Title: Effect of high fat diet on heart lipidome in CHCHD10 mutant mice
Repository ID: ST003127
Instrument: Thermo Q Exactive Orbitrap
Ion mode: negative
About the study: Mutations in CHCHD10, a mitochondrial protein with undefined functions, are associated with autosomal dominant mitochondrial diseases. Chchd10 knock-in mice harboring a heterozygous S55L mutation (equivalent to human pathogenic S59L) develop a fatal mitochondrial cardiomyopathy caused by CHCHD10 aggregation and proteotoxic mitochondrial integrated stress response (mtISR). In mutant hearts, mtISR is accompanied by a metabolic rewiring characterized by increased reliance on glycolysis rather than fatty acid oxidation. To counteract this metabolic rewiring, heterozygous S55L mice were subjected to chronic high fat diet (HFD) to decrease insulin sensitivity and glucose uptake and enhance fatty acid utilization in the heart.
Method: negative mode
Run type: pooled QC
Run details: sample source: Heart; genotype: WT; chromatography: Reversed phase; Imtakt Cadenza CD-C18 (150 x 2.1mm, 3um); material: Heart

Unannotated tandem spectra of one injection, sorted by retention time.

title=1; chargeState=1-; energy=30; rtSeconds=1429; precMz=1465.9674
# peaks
147.8487 [0.785] 169.2174 [0.793] 244.0020 [0.946]
297.0020 [0.931] 328.6781 [1.000] 339.7697 [0.816]

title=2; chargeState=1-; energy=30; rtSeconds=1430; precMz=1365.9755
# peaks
56.0540 [0.558] 384.3974 [0.918] 505.3526 [0.871]
738.3709 [0.804] 791.9637 [0.825] 925.4611 [1.000]
995.2712 [0.895]

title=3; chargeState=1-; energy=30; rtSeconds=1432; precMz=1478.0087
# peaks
78.9589 [0.405] 126.0477 [0.073] 152.9956 [0.637]
279.2320 [1.000] 280.2353 [0.101] 280.7391 [0.080]
281.2487 [0.258] 307.2635 [0.147] 354.8713 [0.066]
762.3422 [0.066] 913.8914 [0.077] 1120.8613 [0.096]
1339.0624 [0.082] 1467.2096 [0.086]

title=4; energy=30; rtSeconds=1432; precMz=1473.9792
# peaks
65.9092 [0.097] 78.9590 [0.185] 108.8758 [0.113]
152.9958 [0.436] 279.2332 [1.000] 330.7303 [0.118]
364.9997 [0.113] 405.6942 [0.120] 447.3228 [0.124]
487.9760 [0.125] 1271.0752 [0.168]

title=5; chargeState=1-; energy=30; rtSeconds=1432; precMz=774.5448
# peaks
64.8945 [0.670] 71.9128 [0.652] 81.9155 [0.843]
124.8904 [0.727] 241.7508 [0.716] 271.1289 [0.894]
360.0132 [0.802] 551.3591 [0.829] 586.7380 [1.000]

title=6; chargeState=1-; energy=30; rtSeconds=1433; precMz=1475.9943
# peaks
57.0031 [0.040] 62.0933 [0.039] 62.9185 [0.044]
78.9589 [0.251] 84.8817 [0.049] 152.9956 [0.401]
279.2324 [1.000] 297.1798 [0.052] 307.2639 [0.073]
312.2160 [0.061] 360.2694 [0.056]

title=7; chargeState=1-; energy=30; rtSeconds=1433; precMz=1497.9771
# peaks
54.9889 [0.127] 55.8956 [0.125] 111.9997 [0.165]
152.9963 [0.255] 155.0812 [0.192] 279.2342 [1.000]
497.4789 [0.194] 556.6424 [0.198] 752.5782 [0.181]
800.6375 [0.183] 904.4594 [0.198] 1084.2876 [0.203]
1152.8434 [0.271] 1263.5062 [0.264]

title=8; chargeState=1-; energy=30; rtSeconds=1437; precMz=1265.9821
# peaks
68.9433 [0.768] 76.0502 [0.685] 101.9958 [0.771]
356.0915 [0.802] 428.9933 [0.876] 1134.8462 [1.000]

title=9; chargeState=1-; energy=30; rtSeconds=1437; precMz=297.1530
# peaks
111.0558 [0.014] 183.0124 [0.098] 297.1530 [1.000]

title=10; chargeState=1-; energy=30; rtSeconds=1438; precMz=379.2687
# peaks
50.9693 [0.144] 104.0970 [0.184] 311.1681 [1.000]
333.2627 [0.362]

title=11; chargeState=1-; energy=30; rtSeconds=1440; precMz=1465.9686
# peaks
198.1235 [1.000] 308.7708 [0.912] 479.0254 [0.857]
483.1245 [0.980]

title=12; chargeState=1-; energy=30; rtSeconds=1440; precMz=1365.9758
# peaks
71.0451 [0.692] 96.1184 [0.740] 179.1164 [0.830]
205.2378 [0.756] 220.9565 [0.815] 318.9657 [0.977]
600.0236 [0.918] 823.5858 [0.950] 823.7520 [1.000]
1098.3903 [0.994]

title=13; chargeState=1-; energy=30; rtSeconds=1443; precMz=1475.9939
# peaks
53.0104 [0.056] 78.9590 [0.138] 152.9959 [0.402]
273.8222 [0.069] 279.2333 [1.000] 307.2646 [0.084]
410.4032 [0.088] 442.5066 [0.071] 726.6235 [0.075]

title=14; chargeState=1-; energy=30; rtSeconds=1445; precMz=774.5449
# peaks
113.8690 [0.799] 161.0634 [0.813] 308.9418 [0.887]
312.9001 [1.000] 611.5977 [0.897]

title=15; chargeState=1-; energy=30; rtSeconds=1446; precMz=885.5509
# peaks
67.0799 [0.665] 85.0201 [0.857] 143.8405 [0.755]
158.8957 [0.859] 237.1518 [0.841] 320.0728 [1.000]

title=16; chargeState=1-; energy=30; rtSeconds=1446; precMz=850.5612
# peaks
66.8829 [0.647] 73.9287 [0.655] 112.8414 [0.748]
151.8933 [0.685] 239.2746 [0.676] 255.2329 [1.000]
259.0363 [0.838] 373.2838 [0.743] 390.2559 [0.721]
429.6787 [0.789] 476.1748 [0.804] 529.4193 [0.772]
650.1394 [0.960]

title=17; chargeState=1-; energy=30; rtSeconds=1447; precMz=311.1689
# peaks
183.0118 [0.071] 311.1686 [1.000]

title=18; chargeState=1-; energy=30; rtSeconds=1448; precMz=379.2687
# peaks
116.0987 [0.116] 174.8437 [0.109] 196.8741 [0.131]
301.9250 [0.107] 311.1677 [1.000] 333.2624 [0.178]
377.4420 [0.142]

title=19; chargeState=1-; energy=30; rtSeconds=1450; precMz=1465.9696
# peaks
60.0078 [0.659] 241.2200 [0.763] 277.2148 [0.782]
568.2762 [0.799] 916.0895 [0.815] 1361.1072 [1.000]
1372.1849 [0.940]

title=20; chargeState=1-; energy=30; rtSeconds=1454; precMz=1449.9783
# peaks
63.8842 [0.046] 77.0142 [0.044] 78.9588 [0.182]
152.9955 [0.396] 174.1147 [0.057] 197.0903 [0.049]
205.8100 [0.059] 279.2329 [1.000] 280.2366 [0.092]
324.0617 [0.053] 408.3120 [0.057] 415.2280 [0.068]
673.0810 [0.060]

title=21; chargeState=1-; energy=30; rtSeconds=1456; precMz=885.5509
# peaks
111.1052 [0.936] 131.9261 [0.722] 630.6702 [0.814]
655.2426 [0.958] 659.9852 [0.919] 663.9721 [0.923]
718.3914 [0.834] 754.2642 [1.000]

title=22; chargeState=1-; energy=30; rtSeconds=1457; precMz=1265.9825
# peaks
88.9806 [0.685] 111.0322 [0.782] 153.9954 [0.651]
166.8215 [0.694] 173.1488 [0.700] 191.0950 [0.865]
258.8274 [0.715] 279.0347 [0.720] 286.2278 [0.757]
332.0623 [0.762] 713.8853 [0.872] 765.0820 [0.837]
879.1752 [0.986] 976.0682 [1.000]

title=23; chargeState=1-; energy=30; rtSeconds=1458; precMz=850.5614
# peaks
75.9373 [0.404] 115.0816 [0.490] 168.0974 [0.413]
225.9487 [0.446] 255.2331 [1.000] 327.2348 [0.708]
392.7160 [0.588] 590.2281 [0.508] 790.5321 [0.873]

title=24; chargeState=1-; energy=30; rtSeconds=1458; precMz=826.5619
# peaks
77.9042 [0.127] 132.8892 [0.131] 238.0057 [0.111]
251.9352 [0.148] 255.2334 [0.220] 279.2332 [1.000]
303.2345 [0.484] 758.5224 [0.133]

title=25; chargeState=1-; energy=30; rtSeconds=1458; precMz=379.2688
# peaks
56.0281 [0.182] 63.0275 [0.161] 311.1693 [1.000]
333.2633 [0.434]

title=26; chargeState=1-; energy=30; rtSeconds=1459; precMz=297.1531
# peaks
66.0336 [0.013] 183.0123 [0.074] 230.7484 [0.016]
297.1530 [1.000]

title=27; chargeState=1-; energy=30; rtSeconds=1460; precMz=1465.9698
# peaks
114.9819 [0.762] 207.1816 [0.818] 304.9805 [1.000]
524.2264 [0.818]

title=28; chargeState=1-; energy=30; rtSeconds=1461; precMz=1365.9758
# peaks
51.0020 [0.614] 64.9921 [0.937] 98.9577 [0.879]
347.9511 [0.973] 448.4819 [1.000]

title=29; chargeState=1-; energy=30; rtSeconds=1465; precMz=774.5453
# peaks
120.9921 [0.813] 187.9976 [0.778] 439.4153 [1.000]
528.9118 [0.985]

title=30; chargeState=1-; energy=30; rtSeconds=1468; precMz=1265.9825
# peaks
81.9867 [0.777] 85.9979 [0.698] 104.1057 [0.800]
150.0133 [0.755] 157.0461 [0.832] 164.1690 [0.852]
399.2931 [1.000] 451.9997 [0.933] 653.9905 [0.967]
758.8759 [0.901] 781.7305 [0.881]

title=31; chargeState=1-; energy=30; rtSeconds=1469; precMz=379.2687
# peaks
111.8753 [0.142] 311.1688 [1.000] 333.2643 [0.320]
345.9018 [0.156]

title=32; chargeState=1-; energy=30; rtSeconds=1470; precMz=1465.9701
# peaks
74.9826 [0.674] 306.7482 [0.748] 344.1461 [0.814]
461.4683 [0.935] 803.7173 [0.988] 825.6312 [0.825]
1415.3654 [1.000]

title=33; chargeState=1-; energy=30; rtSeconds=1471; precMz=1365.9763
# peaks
54.9487 [0.571] 56.9030 [0.612] 214.1031 [0.685]
305.9918 [0.742] 331.9940 [0.708] 644.0241 [0.936]
1152.7218 [0.937] 1158.8936 [1.000]

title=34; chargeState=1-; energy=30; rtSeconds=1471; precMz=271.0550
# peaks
53.9323 [0.022] 59.9523 [0.021] 61.9880 [1.000]
62.0251 [0.019] 74.0866 [0.022] 80.9352 [0.028]
124.0768 [0.038] 142.0870 [0.048] 171.0294 [0.029]
186.0770 [0.468] 271.0536 [0.115]

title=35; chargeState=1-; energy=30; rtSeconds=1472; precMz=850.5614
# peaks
73.0709 [0.779] 159.0009 [0.991] 349.9048 [1.000]
375.7443 [0.976]

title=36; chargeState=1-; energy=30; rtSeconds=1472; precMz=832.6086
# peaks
66.8906 [0.161] 66.9669 [0.169] 172.1319 [0.208]
189.9862 [0.202] 281.2483 [1.000] 305.1464 [0.266]
632.5057 [0.227] 780.6591 [0.292]

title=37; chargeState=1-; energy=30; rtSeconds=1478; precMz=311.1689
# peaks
183.0118 [0.079] 311.1688 [1.000]

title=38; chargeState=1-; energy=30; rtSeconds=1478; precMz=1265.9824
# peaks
275.9280 [0.723] 358.8030 [0.760] 881.7731 [1.000]
884.5586 [0.912] 914.9669 [0.873]

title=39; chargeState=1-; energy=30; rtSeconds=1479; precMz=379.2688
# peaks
56.7365 [0.143] 61.3020 [0.161] 65.2695 [0.129]
67.6484 [0.135] 75.2623 [0.152] 76.6380 [0.129]
91.8075 [0.180] 116.7838 [0.137] 168.0928 [0.191]
228.5171 [0.174] 286.6528 [0.177] 292.5394 [0.158]
311.1688 [1.000] 333.2632 [0.215]

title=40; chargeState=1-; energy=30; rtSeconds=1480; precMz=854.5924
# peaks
89.6898 [0.502] 90.7513 [0.533] 91.8099 [0.559]
93.2293 [0.609] 96.4714 [0.585] 124.1933 [0.583]
124.7573 [0.688] 139.4564 [0.650] 145.7075 [0.650]
145.8056 [0.654] 198.6794 [0.556] 283.2660 [1.000]
344.5295 [0.870] 402.6748 [0.698]

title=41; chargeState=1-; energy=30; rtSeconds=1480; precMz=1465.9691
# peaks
54.0103 [0.575] 54.9473 [0.706] 81.0145 [0.709]
88.9207 [0.674] 124.1654 [0.717] 161.9923 [0.718]
301.1771 [1.000] 364.1164 [0.829] 442.4293 [0.909]
553.2563 [0.939] 751.2582 [0.871] 813.3776 [0.831]
1192.1506 [0.886]

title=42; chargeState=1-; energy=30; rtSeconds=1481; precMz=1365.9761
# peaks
79.8940 [0.650] 187.8515 [0.906] 343.9774 [0.979]
971.6907 [0.911] 1074.2167 [1.000]

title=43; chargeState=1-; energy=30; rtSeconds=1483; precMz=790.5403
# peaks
94.0515 [0.358] 222.1265 [0.375] 283.2656 [1.000]
327.2338 [0.848]

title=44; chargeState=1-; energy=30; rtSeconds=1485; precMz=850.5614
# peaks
56.0744 [0.609] 246.7754 [0.819] 362.7485 [0.851]
787.0761 [1.000]

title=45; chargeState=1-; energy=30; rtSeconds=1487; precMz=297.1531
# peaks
61.9880 [0.015] 61.9996 [0.012] 82.9878 [0.012]
147.1109 [0.016] 159.9664 [0.013] 168.0606 [0.013]
183.0120 [0.062] 261.8928 [0.019] 297.1529 [1.000]

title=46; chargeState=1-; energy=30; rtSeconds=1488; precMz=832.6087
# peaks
114.9044 [0.234] 121.1099 [0.215] 131.0731 [0.225]
139.9811 [0.274] 162.9126 [0.279] 281.2488 [1.000]
283.2666 [0.339] 646.9360 [0.296] 712.5742 [0.264]

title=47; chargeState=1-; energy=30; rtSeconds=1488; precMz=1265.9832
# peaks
178.8280 [0.734] 259.0261 [0.671] 281.6917 [0.874]
371.3774 [0.897] 636.1364 [0.855] 811.2192 [0.919]
1149.8318 [1.000]

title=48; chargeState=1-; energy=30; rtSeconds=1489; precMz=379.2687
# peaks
119.9716 [0.084] 169.1109 [0.095] 311.1689 [1.000]
333.2627 [0.186]

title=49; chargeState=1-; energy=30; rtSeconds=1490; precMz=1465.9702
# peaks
59.9282 [0.688] 161.0639 [0.929] 190.7931 [0.880]
308.8384 [0.835] 311.8912 [0.865] 486.1724 [0.975]
644.2184 [1.000]

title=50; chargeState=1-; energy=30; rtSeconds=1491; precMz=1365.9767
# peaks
68.9076 [0.652] 73.9847 [0.699] 679.6323 [0.979]
772.8807 [1.000] 779.7991 [0.927]

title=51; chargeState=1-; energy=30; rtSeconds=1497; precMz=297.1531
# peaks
58.0673 [0.015] 72.9955 [0.021] 183.0121 [0.088]
261.8929 [0.029] 273.8920 [0.016] 297.1530 [1.000]

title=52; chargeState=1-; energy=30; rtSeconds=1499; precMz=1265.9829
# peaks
52.2696 [0.776] 63.3165 [0.747] 65.5060 [0.732]
70.4090 [0.926] 70.4278 [0.739] 73.0231 [0.892]
82.5656 [0.830] 82.8486 [0.772] 83.6335 [1.000]
85.0222 [0.840] 94.9265 [0.923] 119.3915 [0.908]
152.2883 [0.800]

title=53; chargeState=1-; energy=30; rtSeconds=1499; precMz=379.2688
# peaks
71.0609 [0.058] 88.9113 [0.056] 97.8702 [0.062]
163.1543 [0.063] 249.3018 [0.066] 257.9534 [0.078]
311.1696 [1.000] 333.2632 [0.271]

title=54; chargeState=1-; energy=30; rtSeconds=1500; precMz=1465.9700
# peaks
65.0729 [0.670] 211.2246 [0.748] 329.3139 [0.721]
329.3549 [0.852] 390.4587 [0.784] 798.6435 [0.879]
1162.3623 [1.000] 1164.7290 [0.854]

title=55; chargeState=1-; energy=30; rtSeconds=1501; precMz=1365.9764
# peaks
56.0390 [0.685] 89.0554 [0.806] 345.7091 [0.879]
681.6107 [1.000] 708.2322 [1.000] 867.4527 [0.922]

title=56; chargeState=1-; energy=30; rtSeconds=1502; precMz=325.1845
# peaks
170.1541 [0.005] 183.0119 [0.075] 325.1842 [1.000]

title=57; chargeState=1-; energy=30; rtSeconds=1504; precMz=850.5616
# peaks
255.2344 [1.000] 350.8299 [0.780] 390.2338 [0.881]
430.4780 [0.971] 533.4561 [0.755] 760.8427 [0.795]
800.1462 [0.912]

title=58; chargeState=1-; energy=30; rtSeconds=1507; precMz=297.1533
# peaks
60.0506 [0.012] 68.9953 [0.016] 94.9482 [0.016]
108.0430 [0.015] 125.9343 [0.015] 183.0119 [0.108]
261.8919 [0.036] 297.1529 [1.000]

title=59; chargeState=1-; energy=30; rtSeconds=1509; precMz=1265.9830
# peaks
264.7555 [0.843] 328.0244 [0.899] 855.7731 [0.863]
884.6140 [1.000] 1022.0299 [0.998]

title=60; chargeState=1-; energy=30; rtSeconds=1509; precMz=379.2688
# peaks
221.8654 [0.045] 263.7719 [0.049] 279.7610 [0.052]
311.1692 [1.000] 321.9388 [0.052] 333.2618 [0.105]
